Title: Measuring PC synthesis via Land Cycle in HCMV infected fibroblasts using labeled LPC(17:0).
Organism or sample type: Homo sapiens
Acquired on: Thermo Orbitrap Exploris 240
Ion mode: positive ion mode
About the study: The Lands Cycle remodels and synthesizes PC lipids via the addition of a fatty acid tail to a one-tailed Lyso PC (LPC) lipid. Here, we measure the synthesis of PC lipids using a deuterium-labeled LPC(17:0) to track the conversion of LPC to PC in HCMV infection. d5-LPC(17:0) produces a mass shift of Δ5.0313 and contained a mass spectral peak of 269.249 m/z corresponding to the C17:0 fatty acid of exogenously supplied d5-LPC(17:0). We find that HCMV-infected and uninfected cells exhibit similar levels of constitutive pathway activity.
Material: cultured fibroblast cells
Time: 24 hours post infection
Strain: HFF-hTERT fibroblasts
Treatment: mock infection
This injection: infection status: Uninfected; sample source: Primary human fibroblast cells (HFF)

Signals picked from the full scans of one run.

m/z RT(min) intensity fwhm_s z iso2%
918.8479 12.36 9.1e5 6 1 -
950.8166 12.36 7.6e5 5 1 -
724.6966 12.36 4.4e5 6 1 -
1532.3565 12.36 3.9e5 4 1 58
1034.9102 12.36 3.0e5 4 1 -
1340.1629 12.36 2.1e5 6 1 53
243.2107 12.36 2.1e5 5 - -
731.5475 12.36 1.8e5 4 1 -
588.5104 12.36 1.2e5 38 - -
1058.9113 12.36 1.1e5 6 - -
680.4798 12.36 9.7e4 9 - -
467.2618 12.36 8.8e4 6 - -
558.4212 12.36 8.2e4 20 - -
1064.8694 12.36 7.9e4 7 - -
1974.7853 12.37 9.0e5 4 1 90
1303.2110 12.37 6.6e5 4 1 14
1403.3279 12.37 5.4e5 5 1 39
1969.8322 12.37 5.3e5 4 1 -
1302.2085 12.37 4.7e5 4 - -
1019.9515 12.37 4.2e5 4 1 46
651.6075 12.37 2.8e5 4 1 -
682.6494 12.37 2.2e5 6 - -
273.2576 12.37 1.6e5 5 - -
259.2420 12.37 1.5e5 4 - -
1347.2518 12.37 1.5e5 3 - -
1059.9150 12.37 1.5e5 4 - -
603.5343 12.37 1.5e5 4 - -
1361.2821 12.37 1.4e5 4 1 42
215.1794 12.37 1.2e5 3 - -
1389.3134 12.37 1.1e5 5 1 -
203.1794 12.37 9.9e4 4 - -
386.3784 12.37 9.8e4 6 - -
229.1951 12.37 9.3e4 3 - -
688.1994 12.37 9.0e4 17 - -
299.0617 12.37 8.2e4 42 - -
689.5634 12.38 4.8e5 8 - -
741.5768 12.38 4.5e5 6 1 -
758.5672 12.38 2.2e5 6 - -
287.2732 12.38 1.9e5 7 - -
735.5590 12.38 1.9e5 6 1 -
257.2263 12.38 1.7e5 6 - -
809.5643 12.38 1.2e5 5 - -
1392.1754 12.38 1.2e5 5 1 -
313.2890 12.38 1.0e5 4 - -
724.6598 12.38 1.0e5 4 - -
233.2263 12.38 9.7e4 4 - -
537.1656 12.38 9.0e4 26 - -
435.3217 12.38 8.5e4 5 - -
355.0699 12.38 8.2e4 25 - -
247.2420 12.38 7.5e4 4 - -
838.7857 12.39 6.9e5 9 1 18
803.5479 12.39 1.4e5 6 - -
663.6079 12.39 1.2e5 4 - -
517.4466 12.39 9.9e4 319 - -
642.3423 12.39 7.4e4 9 - -
660.3526 12.39 7.1e4 5 - -
286.3015 12.40 7.6e4 11 - -
559.4931 12.40 7.1e4 19 - -
1010.9105 12.42 7.8e5 8 - -
706.6498 12.42 5.5e5 4 1 16
1307.2336 12.42 3.8e5 3 1 58
790.7431 12.42 3.6e5 4 1 -
923.8821 12.42 2.8e5 6 1 -
1346.2510 12.42 2.3e5 6 - -
996.8949 12.42 2.2e5 8 - -
711.6051 12.42 1.8e5 4 - -
1063.8672 12.42 1.4e5 6 - -
843.7409 12.42 1.3e5 8 - -
750.5583 12.42 1.1e5 6 - -
1391.3245 12.42 1.1e5 4 - -
975.7599 12.42 8.5e4 8 - -
914.8168 12.43 3.6e5 6 1 -
1312.1892 12.43 3.3e5 4 1 45
976.8322 12.43 2.0e5 15 1 -
1558.3730 12.43 1.6e5 4 1 91
968.8627 12.43 1.4e5 9 - -
560.4790 12.43 8.9e4 14 - -
410.3477 12.43 7.1e4 8 - -
656.6338 12.44 1.9e5 6 1 -
1060.9255 12.44 1.1e5 13 - -
1350.2047 12.44 1.1e5 6 1 -
661.5894 12.45 8.9e5 8 1 9
740.7252 12.45 4.1e5 14 1 14
931.7725 12.45 2.6e5 7 1 -
923.7460 12.45 2.4e5 7 1 25
904.7451 12.45 8.7e4 8 - -
786.7117 12.45 7.5e4 5 - -
944.8637 12.46 8.0e5 8 1 -
744.6654 12.46 7.8e5 6 1 21
828.7593 12.46 5.5e5 5 1 17
749.6209 12.46 3.2e5 5 1 15
802.7430 12.46 1.2e5 4 1 -
814.7428 12.46 8.7e4 6 - -
1011.9141 12.47 4.9e5 8 - -
1338.2046 12.47 1.5e5 8 1 -
815.7467 12.47 8.8e4 3 - -
1333.2503 12.47 8.5e4 8 1 -
856.7760 12.47 7.8e4 3 - -
948.8948 12.48 9.9e5 6 1 22
869.7568 12.48 3.3e5 6 1 28
957.7871 12.48 1.9e5 5 1 22
723.6050 12.48 6.7e4 4 - -
736.6969 12.49 4.6e5 5 1 -
721.6612 12.49 2.2e5 5 1 -
906.8520 12.49 1.5e5 4 - -
1371.2664 12.49 1.4e5 3 1 60
383.3674 12.49 1.3e5 8 - -
649.5893 12.49 9.3e4 4 - -
810.7545 12.49 8.2e4 24 - -
767.5929 12.49 7.8e4 5 1 -
901.7252 12.49 7.2e4 15 - -
952.8324 12.51 7.2e5 7 1 28
764.7281 12.51 6.3e5 5 1 -
715.5791 12.51 2.2e5 6 1 -
750.7122 12.51 1.8e5 5 1 -
1376.2226 12.51 1.8e5 4 1 68
1340.2130 12.51 6.6e4 6 - -
1036.9265 12.52 5.7e5 6 1 37
1022.9108 12.52 1.6e5 6 1 -
941.8357 12.52 1.4e5 10 - -
1364.2214 12.52 1.2e5 4 1 49
1327.2092 12.52 7.4e4 4 - -
918.8849 12.52 6.5e4 8 - -
834.7906 12.53 6.8e4 7 - -
1024.9249 12.54 1.4e5 6 1 -
1052.8649 12.54 1.2e5 10 1 -
895.7731 12.55 2.5e5 8 - -
998.9104 12.55 2.3e5 16 - -
940.8323 12.55 2.1e5 8 - -
1796.4832 12.55 1.9e5 3 1 55
979.8503 12.55 1.4e5 14 - -
882.7912 12.55 1.1e5 6 1 -
966.8847 12.55 1.0e5 7 1 -
1795.4869 12.55 9.2e4 3 - -
992.9002 12.55 8.7e4 10 1 -
909.8106 12.55 7.8e4 8 - -
877.7259 12.55 6.9e4 20 - -
887.7454 12.55 6.3e4 4 - -
908.8078 12.56 7.0e4 9 - -
671.6530 12.58 6.6e4 5 - -
770.6811 12.59 6.1e5 5 1 19
854.7746 12.59 4.2e5 5 1 23
775.6364 12.59 2.5e5 4 1 -
978.8478 12.59 1.9e5 11 - -
840.7585 12.59 9.0e4 4 1 -
371.3673 12.59 6.4e4 4 - -
999.9137 12.60 1.6e5 16 - -
968.7699 12.60 1.1e5 13 - -
873.7327 12.60 1.1e5 4 1 -
670.6494 12.60 9.2e4 4 - -
857.7569 12.61 9.8e5 5 1 18
687.6051 12.61 8.0e5 9 1 12
766.7437 12.61 6.7e5 9 1 16
922.8793 12.61 6.7e5 5 1 25
682.6498 12.61 6.0e5 8 1 10
894.8485 12.61 3.8e5 4 1 19
909.8668 12.61 1.4e5 5 - -
1012.9262 12.62 7.8e5 10 1 -
933.7877 12.62 3.1e5 11 1 -
703.5800 12.62 9.4e4 10 1 -
1062.9415 12.62 9.3e4 14 1 -
742.7434 12.63 1.1e5 4 - -
240.2686 12.64 3.4e5 6 1 -
1000.9253 12.64 2.5e5 8 1 -
762.7126 12.64 2.1e5 5 - -
1317.1146 12.64 7.6e4 16 1 -
916.8326 12.65 3.3e5 9 1 -
790.7435 12.65 2.8e5 5 1 -
663.6052 12.65 2.4e5 6 1 -
742.5982 12.65 1.0e5 4 - -
748.6796 12.65 8.0e4 4 - -
741.5945 12.66 1.2e5 5 - -
776.7279 12.66 7.3e4 6 1 -
763.7155 12.67 1.1e5 6 - -
921.7885 12.67 1.0e5 8 1 -
951.7603 12.67 9.2e4 6 1 -
948.8950 12.68 9.6e5 6 1 25
920.8640 12.68 5.2e5 6 1 -
899.7466 12.68 2.2e5 6 1 22
266.2842 12.72 1.6e5 5 - -
689.6205 12.72 1.3e5 5 1 -
713.6212 12.72 9.5e4 5 1 -
966.8481 12.72 7.8e4 15 - -
708.6658 12.73 1.2e5 6 1 -
792.7566 12.73 1.1e5 9 1 -
959.8034 12.75 1.3e5 8 1 -
974.9106 12.76 9.0e5 5 1 -
954.8480 12.76 5.3e5 9 1 -
1038.9422 12.76 3.0e5 7 1 30
977.7751 12.76 6.6e4 4 - -
946.8794 12.77 5.2e5 5 1 -
746.6812 12.77 4.9e5 6 1 20
830.7750 12.77 3.5e5 7 1 28
751.6367 12.77 2.0e5 6 1 -
788.7273 12.77 6.6e4 4 - -
1328.2210 12.78 7.3e5 4 1 48
740.7281 12.78 3.5e5 4 1 22
1323.2654 12.78 3.1e5 4 1 56
712.6973 12.78 2.3e5 4 1 -
1407.3595 12.78 1.7e5 4 1 60
